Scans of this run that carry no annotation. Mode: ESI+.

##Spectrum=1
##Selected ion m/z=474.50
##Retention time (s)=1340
223.168 = 144; 263.234 = 146; 291.230 = 156; 307.262 = 113;
367.355 = 123; 397.345 = 172; 403.355 = 153; 405.371 = 125;
415.354 = 1000; 416.359 = 461; 417.361 = 146; 421.364 = 125;
431.353 = 156; 433.365 = 768; 434.370 = 385; 447.347 = 151;
449.361 = 119; 451.374 = 169; 457.362 = 174; 467.374 = 114;
469.385 = 467; 470.389 = 270

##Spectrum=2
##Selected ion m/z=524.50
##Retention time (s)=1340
223.168 = 139; 263.236 = 153; 279.230 = 139; 347.292 = 267;
391.355 = 281; 457.398 = 138; 467.387 = 256; 475.389 = 146;
485.397 = 319; 487.409 = 148; 499.380 = 159; 501.392 = 520;
502.396 = 211; 503.405 = 887; 504.410 = 465; 505.420 = 324;
507.341 = 511; 508.344 = 233; 517.383 = 306; 519.400 = 336;
521.414 = 1000; 522.419 = 657

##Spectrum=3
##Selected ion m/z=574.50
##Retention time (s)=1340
263.237 = 225; 279.231 = 545; 281.248 = 406; 391.356 = 190;
503.408 = 462; 519.407 = 212; 521.420 = 1000; 522.424 = 451;
523.434 = 341; 539.430 = 352; 541.446 = 236; 553.389 = 250;
555.346 = 172; 557.360 = 291; 559.467 = 711; 560.474 = 330;
561.410 = 714; 561.474 = 436; 562.420 = 333; 562.483 = 251;
563.426 = 917; 564.430 = 259

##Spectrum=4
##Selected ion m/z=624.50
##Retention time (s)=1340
279.231 = 277; 281.247 = 282; 307.263 = 309; 575.465 = 245;
589.439 = 261; 591.464 = 317; 593.482 = 271; 601.481 = 332;
605.421 = 522; 606.452 = 364; 607.452 = 465; 609.450 = 1000;
610.184 = 263; 610.456 = 388; 611.456 = 361; 613.440 = 272;
615.437 = 461; 617.455 = 701; 618.462 = 326; 619.478 = 746;
620.482 = 252; 621.485 = 289

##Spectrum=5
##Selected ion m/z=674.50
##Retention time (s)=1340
184.073 = 156; 307.263 = 332; 650.471 = 504; 651.460 = 1000;
652.462 = 465; 653.458 = 334; 655.444 = 415; 657.433 = 270;
659.416 = 151; 659.478 = 158; 660.449 = 223; 661.407 = 148;
662.455 = 129; 663.465 = 575; 664.454 = 345; 665.442 = 434;
666.454 = 194; 667.440 = 166; 669.401 = 147; 671.418 = 470;
672.418 = 194; 672.525 = 423

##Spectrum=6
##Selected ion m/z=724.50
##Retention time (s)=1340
184.073 = 1000; 307.261 = 96; 701.551 = 289; 702.564 = 120;
703.456 = 85; 703.573 = 917; 704.576 = 452; 705.532 = 80;
705.582 = 142; 706.505 = 161; 707.474 = 177; 709.485 = 122;
715.439 = 316; 716.440 = 114; 716.546 = 269; 717.455 = 110;
717.563 = 119; 718.569 = 102; 719.509 = 142; 720.536 = 142;
721.496 = 131; 724.499 = 100

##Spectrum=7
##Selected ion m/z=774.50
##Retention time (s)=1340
184.071 = 359; 185.076 = 68; 737.447 = 74; 738.454 = 32;
739.456 = 31; 755.522 = 22; 756.551 = 63; 757.562 = 40;
758.565 = 1000; 759.569 = 625; 760.577 = 423; 761.581 = 182;
762.587 = 65; 763.582 = 22; 766.569 = 39; 767.555 = 25;
768.562 = 23; 769.569 = 24; 770.535 = 57; 771.511 = 18;
771.576 = 19; 772.544 = 31

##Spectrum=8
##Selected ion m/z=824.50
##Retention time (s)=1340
184.073 = 452; 761.453 = 144; 762.452 = 85; 785.442 = 69;
800.555 = 106; 801.562 = 94; 804.548 = 274; 805.551 = 197;
806.568 = 1000; 807.568 = 561; 808.582 = 542; 809.580 = 291;
810.596 = 350; 811.632 = 298; 812.611 = 239; 813.602 = 125;
814.581 = 79; 817.555 = 99; 818.539 = 92; 820.525 = 807;
821.530 = 437; 822.536 = 289

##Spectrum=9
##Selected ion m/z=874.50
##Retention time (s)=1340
575.506 = 280; 599.512 = 256; 601.519 = 268; 603.538 = 301;
627.529 = 261; 850.592 = 315; 851.551 = 1000; 852.547 = 487;
853.544 = 571; 854.573 = 308; 855.560 = 686; 856.570 = 358;
857.567 = 473; 858.561 = 407; 859.530 = 210; 860.603 = 206;
861.571 = 271; 863.573 = 218; 867.539 = 258; 871.586 = 281;
872.587 = 239; 874.492 = 536

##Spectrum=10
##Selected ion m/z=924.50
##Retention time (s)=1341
298.997 = 211; 627.529 = 368; 628.549 = 225; 629.556 = 266;
821.518 = 167; 900.511 = 274; 901.517 = 1000; 902.528 = 483;
903.530 = 356; 904.531 = 142; 905.489 = 143; 905.594 = 137;
907.523 = 264; 909.541 = 396; 910.603 = 336; 911.549 = 182;
911.638 = 143; 912.537 = 133; 913.475 = 165; 913.632 = 193;
919.497 = 149; 921.479 = 155

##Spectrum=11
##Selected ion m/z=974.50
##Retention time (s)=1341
507.344 = 399; 529.323 = 327; 951.558 = 1000; 952.456 = 241;
952.670 = 379; 953.569 = 483; 954.585 = 303; 955.624 = 545;
957.644 = 319; 958.667 = 486; 959.631 = 274; 960.647 = 242;
960.731 = 242; 962.494 = 242; 962.602 = 288; 963.476 = 778;
963.692 = 243; 964.489 = 595; 965.491 = 610; 966.710 = 243;
970.327 = 427; 971.563 = 322

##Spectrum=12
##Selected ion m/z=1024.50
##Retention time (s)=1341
469.385 = 531; 491.365 = 497; 503.312 = 418; 505.330 = 417;
507.333 = 383; 521.413 = 732; 538.424 = 456; 539.427 = 818;
540.441 = 309; 547.294 = 322; 561.408 = 922; 562.422 = 328;
577.383 = 1000; 578.393 = 372; 579.385 = 592; 1001.698 = 302;
1002.687 = 453; 1012.643 = 404; 1015.649 = 304; 1018.708 = 389;
1021.605 = 442; 1022.662 = 391

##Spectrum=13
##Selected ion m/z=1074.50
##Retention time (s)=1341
519.396 = 495; 521.414 = 755; 539.417 = 864; 549.362 = 566;
556.445 = 496; 557.468 = 457; 559.386 = 669; 561.415 = 975;
562.438 = 420; 563.414 = 573; 577.381 = 773; 578.394 = 681;
1050.705 = 471; 1053.646 = 551; 1054.562 = 677; 1059.681 = 521;
1063.643 = 522; 1065.643 = 471; 1065.781 = 499; 1067.671 = 1000;
1071.759 = 659; 1072.828 = 659

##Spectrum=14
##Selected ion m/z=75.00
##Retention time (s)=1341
50.017 = 23; 51.023 = 78; 53.003 = 153; 53.039 = 147;
54.004 = 24; 55.055 = 72; 56.050 = 53; 58.066 = 56;
58.865 = 17; 59.050 = 1000; 60.047 = 265; 60.082 = 26;
61.029 = 128; 61.044 = 37; 63.024 = 15; 65.040 = 104;
67.055 = 31; 68.052 = 25; 69.045 = 130; 70.068 = 43;
72.081 = 24; 73.066 = 30

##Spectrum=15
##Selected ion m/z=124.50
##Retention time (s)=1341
58.066 = 196; 59.049 = 1000; 65.040 = 483; 67.050 = 165;
73.065 = 431; 77.041 = 377; 78.034 = 252; 79.054 = 313;
91.056 = 318; 92.052 = 159; 93.057 = 273; 106.066 = 212;
107.069 = 205; 108.079 = 292; 109.012 = 335; 109.078 = 149;
114.092 = 152; 118.084 = 305; 120.084 = 149; 121.029 = 281;
121.085 = 202; 122.098 = 398

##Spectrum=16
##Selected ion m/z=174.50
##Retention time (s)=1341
55.054 = 96; 57.070 = 124; 59.049 = 74; 67.053 = 75;
73.066 = 92; 77.038 = 75; 79.055 = 87; 81.071 = 76;
91.052 = 98; 93.066 = 102; 95.086 = 83; 102.091 = 116;
107.082 = 100; 130.064 = 80; 133.102 = 79; 135.111 = 142;
149.023 = 280; 152.144 = 73; 158.097 = 121; 158.155 = 1000;
159.158 = 127; 170.096 = 141

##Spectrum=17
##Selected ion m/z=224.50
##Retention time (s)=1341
55.054 = 222; 67.054 = 284; 69.070 = 275; 79.054 = 295;
81.070 = 393; 91.054 = 265; 93.070 = 537; 95.086 = 283;
107.086 = 378; 121.101 = 307; 133.101 = 255; 135.081 = 256;
135.116 = 296; 145.099 = 225; 149.023 = 828; 163.148 = 524;
187.150 = 226; 189.162 = 320; 205.160 = 1000; 207.176 = 283;
219.176 = 239; 220.178 = 235

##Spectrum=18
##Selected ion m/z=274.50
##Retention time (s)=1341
55.054 = 57; 57.069 = 93; 67.053 = 129; 69.069 = 75;
81.069 = 180; 83.085 = 67; 95.085 = 179; 107.084 = 61;
109.100 = 75; 121.100 = 81; 123.116 = 67; 133.099 = 50;
135.115 = 91; 137.131 = 60; 149.022 = 1000; 150.025 = 102;
205.085 = 54; 219.211 = 88; 245.226 = 85; 263.236 = 128;
270.279 = 284; 271.282 = 77

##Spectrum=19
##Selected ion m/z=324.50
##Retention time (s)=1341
57.069 = 109; 69.070 = 125; 71.085 = 101; 81.068 = 124;
83.084 = 107; 95.085 = 168; 109.100 = 96; 121.100 = 123;
123.117 = 93; 149.133 = 93; 185.118 = 168; 241.181 = 141;
245.227 = 144; 253.256 = 103; 263.236 = 184; 281.247 = 1000;
282.250 = 268; 299.261 = 134; 312.361 = 430; 313.272 = 767;
314.277 = 168; 315.257 = 172

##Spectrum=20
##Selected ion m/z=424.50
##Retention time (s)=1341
133.094 = 252; 171.137 = 508; 195.122 = 287; 307.262 = 435;
375.322 = 245; 387.324 = 515; 389.340 = 496; 391.340 = 445;
393.321 = 249; 401.338 = 456; 403.353 = 698; 404.358 = 280;
405.365 = 1000; 406.360 = 343; 407.340 = 385; 409.337 = 296;
411.326 = 475; 413.341 = 544; 415.354 = 909; 416.359 = 302;
419.349 = 507; 421.337 = 265

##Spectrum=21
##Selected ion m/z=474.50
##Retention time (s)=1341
223.168 = 131; 263.236 = 143; 291.231 = 129; 367.354 = 114;
397.344 = 170; 403.355 = 111; 405.371 = 113; 415.354 = 1000;
416.360 = 324; 417.365 = 96; 421.363 = 102; 431.351 = 132;
433.365 = 665; 434.370 = 340; 435.371 = 108; 447.346 = 156;
449.360 = 94; 451.374 = 143; 457.362 = 127; 469.385 = 390;
470.390 = 234; 471.391 = 92

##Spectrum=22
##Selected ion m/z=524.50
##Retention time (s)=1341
223.168 = 143; 263.236 = 144; 279.230 = 137; 347.291 = 299;
391.354 = 284; 467.385 = 291; 485.396 = 361; 487.410 = 153;
501.390 = 530; 502.396 = 199; 503.405 = 950; 504.410 = 458;
505.418 = 368; 506.424 = 153; 507.341 = 500; 508.347 = 266;
509.349 = 139; 517.384 = 277; 518.396 = 146; 519.402 = 301;
521.415 = 1000; 522.420 = 671

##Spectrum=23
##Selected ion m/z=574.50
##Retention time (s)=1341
263.236 = 190; 279.231 = 445; 281.246 = 396; 503.408 = 286;
521.418 = 708; 522.422 = 321; 523.432 = 282; 539.429 = 284;
541.445 = 219; 545.485 = 195; 550.625 = 215; 553.385 = 235;
555.342 = 198; 557.358 = 300; 559.466 = 709; 560.475 = 420;
561.410 = 762; 561.471 = 440; 562.419 = 426; 562.482 = 265;
563.425 = 1000; 564.428 = 325

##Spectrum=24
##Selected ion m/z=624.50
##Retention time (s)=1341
307.262 = 279; 591.463 = 219; 601.480 = 346; 602.485 = 207;
603.407 = 199; 603.507 = 268; 605.415 = 404; 606.451 = 375;
607.446 = 472; 608.453 = 212; 609.450 = 1000; 610.185 = 244;
610.454 = 412; 611.458 = 332; 613.440 = 237; 615.442 = 548;
616.450 = 247; 617.456 = 714; 618.460 = 325; 619.477 = 768;
620.483 = 304; 621.478 = 400

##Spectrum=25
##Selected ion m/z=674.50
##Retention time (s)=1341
184.073 = 183; 307.264 = 315; 650.467 = 614; 651.464 = 1000;
652.460 = 394; 653.468 = 328; 654.474 = 151; 655.416 = 203;
655.485 = 126; 657.437 = 292; 659.413 = 290; 660.419 = 161;
661.431 = 363; 662.426 = 170; 663.448 = 688; 664.460 = 388;
665.447 = 443; 666.441 = 165; 667.439 = 154; 671.416 = 371;
672.418 = 156; 672.528 = 439

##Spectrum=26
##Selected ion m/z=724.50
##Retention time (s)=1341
184.073 = 1000; 185.077 = 94; 307.265 = 96; 701.459 = 104;
701.557 = 156; 703.436 = 79; 703.575 = 771; 704.579 = 499;
705.489 = 104; 705.564 = 214; 706.517 = 72; 707.498 = 141;
708.494 = 80; 713.441 = 74; 715.437 = 263; 716.460 = 81;
716.537 = 277; 717.453 = 143; 717.553 = 111; 719.466 = 79;
719.543 = 88; 721.507 = 141

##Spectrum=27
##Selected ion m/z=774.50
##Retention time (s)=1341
162.954 = 22; 184.071 = 366; 185.074 = 104; 737.448 = 99;
738.450 = 55; 739.453 = 40; 754.526 = 26; 756.549 = 74;
757.552 = 68; 758.564 = 1000; 759.567 = 667; 760.576 = 480;
761.583 = 214; 762.586 = 68; 765.539 = 22; 766.559 = 44;
767.557 = 33; 768.562 = 37; 769.567 = 29; 770.511 = 26;
770.576 = 29; 771.524 = 49

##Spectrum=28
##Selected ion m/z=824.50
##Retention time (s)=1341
184.074 = 404; 761.453 = 162; 762.452 = 72; 800.557 = 81;
801.565 = 76; 802.572 = 62; 803.511 = 89; 804.555 = 239;
805.557 = 178; 806.571 = 1000; 807.576 = 555; 808.584 = 525;
809.587 = 248; 810.604 = 322; 811.624 = 274; 812.622 = 195;
813.598 = 95; 814.585 = 61; 817.561 = 94; 820.531 = 737;
821.529 = 381; 822.538 = 294

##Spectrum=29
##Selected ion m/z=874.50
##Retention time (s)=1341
575.500 = 344; 599.500 = 288; 601.516 = 209; 603.527 = 268;
604.538 = 228; 627.532 = 226; 850.564 = 280; 851.550 = 1000;
852.560 = 469; 853.556 = 432; 854.551 = 497; 855.580 = 483;
857.516 = 195; 857.591 = 253; 858.577 = 205; 859.555 = 236;
864.563 = 181; 866.585 = 279; 867.561 = 238; 869.553 = 189;
871.556 = 185; 874.491 = 246

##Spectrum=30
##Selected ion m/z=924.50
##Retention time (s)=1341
298.993 = 236; 469.389 = 296; 627.537 = 778; 628.538 = 265;
887.560 = 257; 901.522 = 1000; 902.513 = 664; 903.510 = 483;
904.558 = 455; 905.555 = 418; 907.541 = 475; 909.552 = 716;
910.560 = 362; 911.464 = 268; 911.588 = 260; 912.438 = 253;
913.645 = 317; 914.640 = 297; 915.644 = 354; 916.617 = 217;
919.482 = 225; 924.503 = 364

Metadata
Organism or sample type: Homo sapiens
Acquired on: TripleTOF 5600+
Material: serum
Clinical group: NASH without carcinoma
Method: SWATH positive mode
Study: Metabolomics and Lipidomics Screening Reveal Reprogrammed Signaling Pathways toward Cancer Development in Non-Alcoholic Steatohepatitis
